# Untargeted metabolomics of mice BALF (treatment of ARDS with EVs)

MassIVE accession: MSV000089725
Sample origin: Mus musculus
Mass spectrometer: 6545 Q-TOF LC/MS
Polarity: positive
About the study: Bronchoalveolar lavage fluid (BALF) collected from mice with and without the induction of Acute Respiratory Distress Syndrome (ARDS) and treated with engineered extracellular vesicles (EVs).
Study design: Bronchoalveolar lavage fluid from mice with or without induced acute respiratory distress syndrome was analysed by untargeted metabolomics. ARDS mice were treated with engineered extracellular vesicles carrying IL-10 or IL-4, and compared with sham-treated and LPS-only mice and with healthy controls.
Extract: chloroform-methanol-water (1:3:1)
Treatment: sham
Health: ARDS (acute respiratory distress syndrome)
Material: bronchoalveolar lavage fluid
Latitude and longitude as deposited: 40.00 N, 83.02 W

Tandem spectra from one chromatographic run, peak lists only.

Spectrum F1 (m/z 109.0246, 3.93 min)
54.9845,165; 58.9547,180; 59.0077,300; 60.9872,160; 75.0008,96;
76.9275,886; 76.9641,208; 76.9983,999; 79.0150,528; 80.9471,183;
84.9606,115; 89.0199,202; 90.9529,58; 90.9813,158

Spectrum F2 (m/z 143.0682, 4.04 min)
56.9639,287; 61.0843,56; 62.9577,228; 69.0324,67; 75.0003,721;
83.0071,164; 83.0219,999; 83.0577,41; 84.0425,330; 84.9612,543;
94.9795,160; 97.0029,209; 98.0552,97; 107.0699,469; 108.9396,899;
108.9945,48; 120.9579,50; 124.9942,221

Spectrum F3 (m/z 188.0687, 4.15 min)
57.0679,218; 60.0433,999; 69.9975,52; 86.9471,300; 99.0431,637;
113.1034,198; 114.1310,958; 120.9519,163; 142.9450,547; 159.8983,480

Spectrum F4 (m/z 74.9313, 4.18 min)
50.9728,103; 50.9936,7; 74.9307,999

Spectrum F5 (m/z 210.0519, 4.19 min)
84.9604,219; 116.0091,183; 132.8874,146; 133.0326,37; 138.0098,207;
147.9252,148; 147.9479,30; 161.9103,187; 161.9837,245; 163.8972,46;
169.0669,78; 184.8279,209; 191.9388,101; 192.1010,214; 192.1220,38;
210.0520,999

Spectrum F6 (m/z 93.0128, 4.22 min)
60.9488,42; 62.9898,26; 70.0072,48; 74.9314,104; 75.0007,159;
91.0008,31; 93.0137,999

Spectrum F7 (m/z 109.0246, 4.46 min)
59.0042,48; 76.9271,177; 79.0124,209; 80.9501,50; 90.9781,243;
91.0181,9; 95.0080,45; 109.0253,999

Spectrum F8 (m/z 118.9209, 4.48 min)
60.0441,54; 68.9824,47; 84.9609,96; 86.9610,141; 88.9986,36;
90.9049,72; 90.9777,61; 90.9912,42; 101.0083,999; 102.9596,36;
118.9199,260

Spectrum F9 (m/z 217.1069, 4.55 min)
56.9434,24; 56.9633,130; 70.0634,42; 83.0891,42; 86.0586,27;
88.0789,75; 90.9786,70; 120.9761,84; 122.9710,63; 134.9054,112;
136.9282,102; 136.9814,58; 138.9189,87; 138.9378,23; 140.0747,31;
144.9400,69; 152.9762,55; 158.0786,87; 162.9303,46; 163.9273,53;
166.9364,42; 166.9927,37; 168.9631,97; 178.9536,58; 180.9716,76;
181.9694,77; 184.8665,30; 184.9544,80; 185.0135,105; 185.0739,23;
186.8831,65; 198.9310,102; 198.9741,34; 199.0567,27; 199.1046,140;
217.1065,999

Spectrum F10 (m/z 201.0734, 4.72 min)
57.0688,75; 74.0600,539; 80.9469,64; 81.0685,43; 93.0690,39;
94.0626,32; 100.0750,31; 100.9918,36; 112.0749,99; 118.9214,119;
122.9536,80; 123.1183,190; 136.9312,929; 138.1277,34; 140.9523,44;
141.0542,28; 168.1343,51; 168.9416,40; 168.9566,44; 168.9963,36;
186.8291,46; 201.0737,999

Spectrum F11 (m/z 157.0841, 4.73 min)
62.9854,62; 84.9721,174; 88.9492,197; 92.9747,134; 105.0039,229;
124.8695,486; 124.9244,156; 124.9394,61; 125.0071,447; 157.0843,999

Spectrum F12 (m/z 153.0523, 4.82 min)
56.9653,96; 59.0670,157; 60.0759,40; 72.9835,151; 75.0034,133;
77.0198,183; 84.0425,189; 84.9597,360; 88.9514,799; 90.9961,153;
92.0551,95; 92.9455,190; 93.0135,437; 95.9170,467; 102.9390,79;
102.9979,841; 103.0066,438; 104.9587,630; 105.0092,471; 106.9514,244;
106.9983,400; 108.0427,81; 116.9272,65; 120.9546,691; 120.9808,498;
121.0040,286; 121.8857,57; 122.9707,999; 124.9632,40; 128.0003,202;
134.9445,70; 135.0193,314; 136.0403,406; 136.9347,223; 140.9822,205;
148.9571,164

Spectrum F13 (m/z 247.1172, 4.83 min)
88.0366,33; 107.0159,23; 134.9688,11; 140.9845,16; 178.9085,23;
183.8595,8; 196.8565,18; 196.8955,7; 196.9838,53; 198.0548,17;
201.0020,46; 211.0057,72; 214.9192,177; 214.9588,56; 214.9996,84;
215.0905,52; 215.1211,7; 215.9227,30; 224.8900,77; 228.8388,7;
228.8835,74; 228.9410,22; 228.9827,14; 229.0099,194; 229.0396,45;
230.8797,63; 247.1178,999

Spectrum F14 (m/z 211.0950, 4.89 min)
51.9386,818; 76.9273,196; 80.9464,520; 84.9598,852; 85.9655,629;
91.0514,142; 98.0243,294; 98.9726,190; 100.9566,137; 121.0253,795;
137.0249,433; 137.0518,54; 146.9181,151; 146.9688,98; 148.9652,473;
152.9774,110; 161.0239,273; 162.9787,508; 164.9646,999; 165.0005,63;
167.0387,144; 170.9350,378; 178.9612,999; 192.8835,47; 192.9434,303;
211.0982,763

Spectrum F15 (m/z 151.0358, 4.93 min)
56.9362,95; 57.0163,103; 60.9862,182; 72.9373,192; 86.9547,232;
86.9728,112; 88.9978,437; 103.0149,999; 104.9515,155; 104.9906,53;
119.0103,531; 120.9411,120; 133.0226,181; 136.8770,65; 151.0370,116

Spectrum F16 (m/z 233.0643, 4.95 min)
56.9645,457; 58.0665,375; 62.9839,382; 84.9600,394; 97.0294,387;
118.9229,284; 120.9070,144; 126.0260,187; 127.0066,235; 136.9310,772;
140.9233,150; 141.0243,156; 142.9857,284; 145.0163,408; 152.9687,255;
153.0035,117; 164.9618,82; 168.8514,255; 168.8813,160; 169.0138,672;
175.9273,454; 181.0175,308; 182.9236,116; 183.0225,107; 184.8699,98;
186.9890,301; 187.0509,526; 196.8985,399; 196.9407,375; 206.8759,201;
214.8750,189; 214.8877,199; 215.0893,201; 218.8630,381; 229.8411,117;
233.0636,999

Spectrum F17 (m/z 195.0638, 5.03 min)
61.0408,10; 62.0109,5; 64.9770,41; 116.9911,24; 130.9657,147;
135.0435,23; 135.1022,9; 135.9454,13; 136.0330,22; 162.9406,25;
162.9547,38; 162.9909,59; 166.9375,28; 171.9128,39; 174.9753,34;
176.9089,75; 176.9667,17; 177.0306,86; 177.2067,11; 178.9241,67;
195.0670,999

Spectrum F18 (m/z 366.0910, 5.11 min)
58.0638,50; 86.0963,86; 110.9764,57; 112.0752,49; 115.0069,106;
168.0370,57; 171.0318,126; 173.0484,999; 174.0518,44; 187.1409,78;
219.9204,88; 220.8744,62; 231.9965,120; 235.8653,141; 242.9079,41;
258.8538,52; 271.8246,33; 285.0078,75; 286.9924,32; 288.0276,68;
288.8421,38; 298.9102,58; 300.8840,30; 303.1069,102; 328.3722,73;
329.8031,31; 366.0898,748

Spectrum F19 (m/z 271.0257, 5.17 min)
143.1307,10; 144.9763,59; 198.8509,47; 211.0234,26; 220.9194,43;
225.0801,25; 233.0719,97; 234.9427,52; 238.9438,19; 239.0185,12;
252.9175,91; 252.9541,322; 252.9980,30; 253.0674,16; 262.3142,76;
271.0265,999

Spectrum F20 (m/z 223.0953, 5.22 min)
50.9957,49; 60.9548,370; 74.9292,469; 74.9707,363; 79.0535,176;
84.9592,508; 110.9758,861; 115.9113,358; 116.9065,348; 119.0011,655;
124.0089,249; 124.0287,37; 125.0191,599; 130.8898,80; 132.9930,124;
133.0403,668; 142.9317,705; 147.9266,339; 158.9260,453; 160.9000,303;
172.9324,848; 175.0301,182; 175.0549,259; 177.0421,999; 178.9042,68;
186.9622,429; 190.9483,245; 190.9818,299; 198.8706,456; 200.9638,44;
223.0963,941

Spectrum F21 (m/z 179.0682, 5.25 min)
61.0402,20; 103.0396,65; 113.0593,52; 117.0293,10; 125.0254,11;
130.9580,57; 132.9581,25; 133.0353,31; 134.9610,21; 138.0178,24;
143.0394,63; 144.0444,79; 146.9547,7; 146.9792,79; 147.0049,20;
150.9469,23; 160.9398,11; 160.9747,50; 161.0164,90; 166.0832,11;
169.9068,81; 179.0679,999

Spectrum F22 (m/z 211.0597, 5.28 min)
70.9856,350; 75.0394,187; 84.9584,998; 85.1203,89; 86.9629,359;
88.9534,510; 112.9921,523; 146.9517,369; 148.9497,802; 160.9274,365;
166.9395,831; 172.9295,999; 173.0471,471; 174.8748,225; 174.9656,291;
178.8923,996; 180.9845,582; 192.8541,221; 192.9366,286

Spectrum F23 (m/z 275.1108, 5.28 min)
84.9615,217; 104.9083,16; 116.9437,136; 116.9836,90; 136.9271,133;
144.9914,22; 158.9310,45; 169.0153,113; 178.9322,61; 189.0392,35;
196.8518,41; 199.0022,185; 204.9042,44; 210.8311,137; 210.9060,20;
210.9241,48; 214.9147,218; 214.9685,17; 215.8188,285; 215.8767,11;
224.9114,145; 231.0923,138; 239.0102,36; 239.0938,19; 239.9555,185;
240.0227,10; 240.8657,69; 242.9093,82; 243.0817,149; 256.9251,130;
257.1717,19; 275.1132,999

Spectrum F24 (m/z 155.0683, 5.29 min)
56.9643,68; 57.0330,110; 60.9848,271; 64.9990,319; 73.0746,161;
75.0018,129; 76.9296,75; 76.9972,254; 84.9584,318; 90.9032,931;
90.9552,32; 90.9797,274; 92.9928,747; 93.0523,138; 95.0092,999;
108.9950,91; 118.9204,257; 119.0066,96; 122.8716,113; 122.9314,123;
122.9476,149; 122.9614,59; 123.0024,340; 124.9638,181; 136.9293,510;
136.9943,98; 137.0196,32; 137.0356,35

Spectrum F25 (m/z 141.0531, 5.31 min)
64.9975,77; 76.9274,999; 78.9613,407; 79.0156,520; 79.0536,31;
90.9043,453; 109.0202,128; 122.9274,227; 122.9991,452

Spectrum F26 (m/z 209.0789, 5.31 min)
58.9524,307; 84.9618,696; 88.9501,290; 88.9666,67; 115.0165,658;
119.0069,78; 128.9453,172; 128.9579,73; 150.0645,213; 162.9323,199;
164.9458,320; 171.0341,247; 190.8507,687; 209.0772,999

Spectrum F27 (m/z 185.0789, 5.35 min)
66.9998,33; 68.9822,68; 74.9301,238; 84.9606,104; 88.9616,62;
97.0638,74; 100.1135,73; 104.9574,185; 106.9762,78; 108.9500,56;
109.0508,351; 116.9337,113; 120.9536,323; 121.0051,60; 122.9681,298;
123.0133,36; 133.0195,31; 134.8929,60; 135.0166,58; 136.9337,60;
136.9849,999; 139.0035,77; 148.9568,74; 152.9052,77; 152.9776,176;
153.0389,78; 166.9570,59; 166.9958,258; 167.0700,200

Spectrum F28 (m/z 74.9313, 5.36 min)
74.9312,999; 74.9771,82; 75.0035,201; 75.0440,106; 75.1452,10

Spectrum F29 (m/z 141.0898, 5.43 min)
76.9237,39; 79.0149,55; 94.9383,27; 97.0016,16; 101.9580,15;
108.9563,164; 109.0225,47; 110.0166,13; 118.0013,191; 118.0572,9;
122.9454,70; 123.0057,8; 126.9404,22; 141.0889,999

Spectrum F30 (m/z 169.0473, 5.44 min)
55.0538,49; 56.9638,169; 58.9602,75; 68.9820,58; 76.9238,57;
84.9603,163; 84.9914,39; 90.9460,31; 110.9729,83; 118.9207,713;
123.0136,178; 133.0225,286; 136.9322,999; 137.0073,48; 138.9796,148;
150.9990,38; 160.9582,56

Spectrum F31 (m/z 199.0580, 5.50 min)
84.9571,568; 120.9530,999; 122.9661,480; 132.9540,781; 134.9406,278;
141.0885,663; 148.9469,130; 150.9588,298; 166.9426,623; 166.9592,909;
167.0078,39; 168.8965,501; 180.9731,141

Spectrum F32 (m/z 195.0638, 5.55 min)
56.0488,216; 58.0639,92; 73.0126,179; 74.1007,48; 81.0319,69;
84.9601,999; 86.8693,69; 89.0608,221; 103.0143,165; 108.0783,49;
118.9457,126; 118.9651,32; 120.9834,262; 130.9500,162; 136.0443,119;
147.0214,360; 148.9553,41; 166.9555,58; 169.0176,187; 174.8786,195;
176.9802,63; 195.0631,165

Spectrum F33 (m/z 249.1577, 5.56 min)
58.0630,130; 91.9660,154; 102.9683,53; 117.0008,43; 117.0406,134;
122.9341,138; 124.9491,39; 125.0209,36; 129.0140,77; 139.0085,133;
139.0558,270; 139.1099,19; 155.0390,55; 159.0114,149; 161.1345,88;
170.9309,126; 170.9532,16; 171.0329,244; 171.9129,17; 176.0854,35;
180.8829,112; 183.8649,237; 184.8328,119; 189.0851,135; 198.9280,94;
198.9478,65; 198.9790,121; 212.8404,92; 212.9439,109; 216.9413,427;
217.0429,15; 230.9533,90; 231.0697,35; 231.0963,54; 231.9590,16;
249.1581,999

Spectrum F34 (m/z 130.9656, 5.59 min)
68.9416,33; 84.9600,999; 86.9567,70; 93.9941,104; 124.9897,35;
130.9661,564

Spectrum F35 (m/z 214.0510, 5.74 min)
55.9340,59; 74.9323,197; 84.9600,209; 84.9725,32; 97.9039,43;
108.0827,203; 136.9327,825; 140.0912,96; 140.9249,252; 146.8983,168;
151.9237,999; 151.9606,52; 162.1146,35; 167.9991,234; 171.9358,72;
181.8730,34; 181.9712,158; 196.0574,89

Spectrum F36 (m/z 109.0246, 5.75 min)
76.9279,493; 76.9967,116; 78.9840,122; 79.0144,167; 90.9804,63;
92.9818,69; 94.0602,43; 100.9432,103; 109.0242,999

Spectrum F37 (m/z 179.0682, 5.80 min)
56.9653,98; 60.9513,62; 68.9798,190; 83.0080,438; 84.9613,80;
101.0104,440; 101.0298,60; 102.0108,145; 104.8981,79; 117.0286,151;
118.9215,114; 130.9537,38; 131.0106,999; 132.9062,442; 132.9584,207;
132.9847,483; 134.0945,216; 134.9972,38; 136.9309,460; 136.9574,37;
143.0393,246; 143.0529,61; 144.9296,569; 144.9802,35; 146.9218,278;
146.9580,258; 147.0050,370; 160.9353,381; 160.9741,160

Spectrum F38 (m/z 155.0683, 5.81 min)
64.9963,91; 76.9996,564; 90.9025,104; 90.9784,408; 92.9980,745;
93.0267,44; 93.0385,31; 95.0088,999; 101.0072,239; 101.0265,37;
104.9408,72; 106.9529,209; 106.9959,128; 118.9164,122; 123.0014,330;
124.9649,171; 134.9449,441; 136.9305,196; 137.0051,238

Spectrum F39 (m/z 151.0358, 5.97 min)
58.9530,84; 68.9836,41; 72.9857,54; 73.0009,103; 76.9637,63;
84.9608,123; 86.9631,191; 88.9712,67; 88.9985,271; 90.9808,82;
102.0158,63; 103.0152,999; 103.9446,106; 104.9397,42; 104.9583,57;
118.9736,110; 119.0102,165; 121.0100,151; 122.9527,49; 131.9557,41;
133.0237,210

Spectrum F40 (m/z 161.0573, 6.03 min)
52.9392,380; 56.9634,548; 67.9350,405; 68.9830,436; 70.9965,135;
76.9272,193; 83.0058,95; 84.9599,744; 85.0221,999; 86.9543,77;
86.9930,511; 100.9677,212; 101.0199,197; 104.9720,136; 104.9940,165;
105.0691,238; 108.9419,256; 112.9679,96; 114.9538,149; 116.1141,34;
116.9294,216; 126.9640,51; 127.9491,191; 128.9462,221; 130.8898,238;
130.9100,36; 131.0067,458; 131.0292,38; 132.9823,75; 142.9025,156;
161.0594,404
